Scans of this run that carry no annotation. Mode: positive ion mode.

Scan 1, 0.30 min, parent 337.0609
```text
337.061 | 100
289.060 | 5
280.057 | 4
279.055 | 74
261.044 | 14
247.066 | 8
235.064 | 10
234.053 | 4
233.049 | 20
221.084 | 5
221.049 | 13
217.056 | 12
205.027 | 5
204.023 | 75
203.075 | 32
203.039 | 3
189.060 | 7
182.040 | 9
178.008 | 22
175.044 | 25
164.029 | 5
160.034 | 9
146.018 | 40
138.050 | 16
134.017 | 5
132.002 | 49
103.983 | 3
```

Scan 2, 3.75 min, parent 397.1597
```text
397.159 | 100
361.185 | 5
```

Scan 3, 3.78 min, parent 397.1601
```text
397.158 | 100
361.182 | 6
```

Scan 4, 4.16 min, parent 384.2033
```text
384.203 | 100
305.065 | 5
```

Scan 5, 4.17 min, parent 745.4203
```text
745.420 | 100
129.049 | 2
```

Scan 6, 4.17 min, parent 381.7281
```text
379.158 | 100
331.222 | 70
277.092 | 43
135.003 | 40
```

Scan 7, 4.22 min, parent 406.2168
```text
406.218 | 100
403.201 | 5
264.195 | 7
246.186 | 20
189.044 | 6
```

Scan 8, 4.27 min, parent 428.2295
```text
428.230 | 100
277.092 | 2
```

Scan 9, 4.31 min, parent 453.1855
```text
453.187 | 100
451.247 | 15
450.748 | 19
450.242 | 40
436.280 | 6
418.214 | 3
417.208 | 11
285.131 | 4
```

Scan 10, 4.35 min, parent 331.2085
```text
331.208 | 100
329.196 | 4
256.112 | 3
255.112 | 22
241.090 | 3
240.089 | 5
238.087 | 2
227.118 | 5
227.082 | 2
```

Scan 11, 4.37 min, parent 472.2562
```text
472.256 | 100
469.244 | 4
321.179 | 1
290.213 | 3
144.076 | 2
133.083 | 2
89.063 | 1
```

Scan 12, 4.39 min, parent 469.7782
```text
283.114 | 73
99.984 | 100
```

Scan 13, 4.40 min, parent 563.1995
```text
563.199 | 100
529.224 | 5
527.221 | 8
491.252 | 6
389.229 | 7
```

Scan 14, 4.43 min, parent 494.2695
```text
494.269 | 100
492.292 | 10
492.167 | 6
491.255 | 3
491.161 | 23
455.178 | 2
453.184 | 2
332.223 | 4
320.141 | 2
```

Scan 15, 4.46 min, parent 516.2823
```text
516.282 | 100
514.305 | 1
513.268 | 2
407.170 | 1
355.053 | 1
333.064 | 2
297.014 | 1
162.089 | 2
142.939 | 2
89.059 | 1
```

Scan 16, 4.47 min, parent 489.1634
```text
489.162 | 100
487.229 | 3
453.181 | 7
385.047 | 4
355.038 | 3
```

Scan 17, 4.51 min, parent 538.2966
```text
538.296 | 100
536.229 | 1
535.781 | 1
535.274 | 2
266.935 | 1
221.135 | 1
209.117 | 3
135.002 | 1
133.086 | 1
```

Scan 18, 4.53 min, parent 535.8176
```text
177.111 | 70
133.085 | 66
103.040 | 91
89.060 | 100
```

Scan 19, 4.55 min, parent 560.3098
```text
560.310 | 100
557.795 | 3
387.211 | 4
234.048 | 2
199.022 | 1
133.085 | 3
```

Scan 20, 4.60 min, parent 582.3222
```text
582.320 | 100
581.317 | 7
```

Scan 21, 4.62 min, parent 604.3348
```text
604.333 | 100
602.275 | 2
522.085 | 2
301.113 | 2
300.139 | 2
299.138 | 4
144.077 | 4
135.000 | 2
133.081 | 4
```

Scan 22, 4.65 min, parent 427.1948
```text
427.192 | 100
425.190 | 8
424.268 | 25
260.206 | 5
260.162 | 5
```

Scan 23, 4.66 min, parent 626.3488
```text
626.350 | 57
624.033 | 38
623.033 | 100
542.006 | 4
541.016 | 8
540.003 | 5
478.987 | 5
```

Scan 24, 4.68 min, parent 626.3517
```text
624.038 | 31
623.034 | 100
622.036 | 7
541.006 | 12
540.000 | 4
478.992 | 5
89.057 | 5
```

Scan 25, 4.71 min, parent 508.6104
```text
508.608 | 23
478.280 | 18
364.247 | 12
347.238 | 25
346.238 | 100
```

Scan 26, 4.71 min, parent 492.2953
```text
492.293 | 100
347.234 | 4
346.239 | 10
129.051 | 5
```

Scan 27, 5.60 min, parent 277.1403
```text
277.141 | 13
219.056 | 26
202.047 | 7
201.045 | 100
173.048 | 7
171.029 | 5
129.068 | 5
84.960 | 15
```

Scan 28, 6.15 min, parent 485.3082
```text
485.308 | 100
483.290 | 19
```

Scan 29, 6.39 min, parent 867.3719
```text
456.169 | 6
455.167 | 14
454.171 | 23
453.166 | 100
438.197 | 7
```

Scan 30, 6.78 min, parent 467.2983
```text
467.299 | 100
465.279 | 18
464.266 | 4
```

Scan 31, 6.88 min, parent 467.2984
```text
467.297 | 100
465.282 | 24
262.922 | 3
```

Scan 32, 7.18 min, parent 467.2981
```text
467.296 | 100
465.282 | 11
```

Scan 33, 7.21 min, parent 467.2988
```text
467.299 | 100
465.280 | 8
345.199 | 5
219.100 | 5
```

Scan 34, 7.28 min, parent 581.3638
```text
581.366 | 100
580.344 | 10
```

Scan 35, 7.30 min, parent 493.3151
```text
493.311 | 100
493.257 | 7
492.293 | 11
```

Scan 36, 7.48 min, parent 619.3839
```text
617.876 | 7
617.375 | 7
558.018 | 42
541.007 | 8
540.005 | 100
478.986 | 5
477.989 | 46
475.993 | 23
457.984 | 5
455.989 | 25
439.318 | 10
415.973 | 12
413.980 | 12
395.973 | 5
393.968 | 30
351.960 | 13
333.948 | 5
331.954 | 17
291.940 | 7
289.941 | 4
287.949 | 4
274.928 | 4
125.989 | 5
```

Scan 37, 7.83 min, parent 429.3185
```text
429.318 | 100
373.231 | 5
371.193 | 3
358.241 | 4
357.230 | 4
343.219 | 5
339.222 | 4
311.291 | 18
```

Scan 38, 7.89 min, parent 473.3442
```text
473.346 | 100
95.087 | 3
```

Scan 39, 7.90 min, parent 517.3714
```text
517.372 | 100
343.229 | 9
317.205 | 12
315.189 | 7
234.077 | 5
```

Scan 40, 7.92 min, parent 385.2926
```text
385.292 | 100
373.226 | 5
356.213 | 3
355.212 | 6
324.324 | 12
298.285 | 3
297.280 | 6
```

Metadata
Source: Homo sapiens
Acquired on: maXis
Preparation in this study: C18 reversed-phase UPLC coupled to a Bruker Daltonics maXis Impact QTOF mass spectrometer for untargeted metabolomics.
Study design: Untargeted metabolomics of human fecal and plasma samples, a subset of two larger datasets, matched between the two sample types.
Method: C18 RP-UPLC, Bruker maXis Impact
Study: ONR Fecal match - ONR Plasma match
Accession: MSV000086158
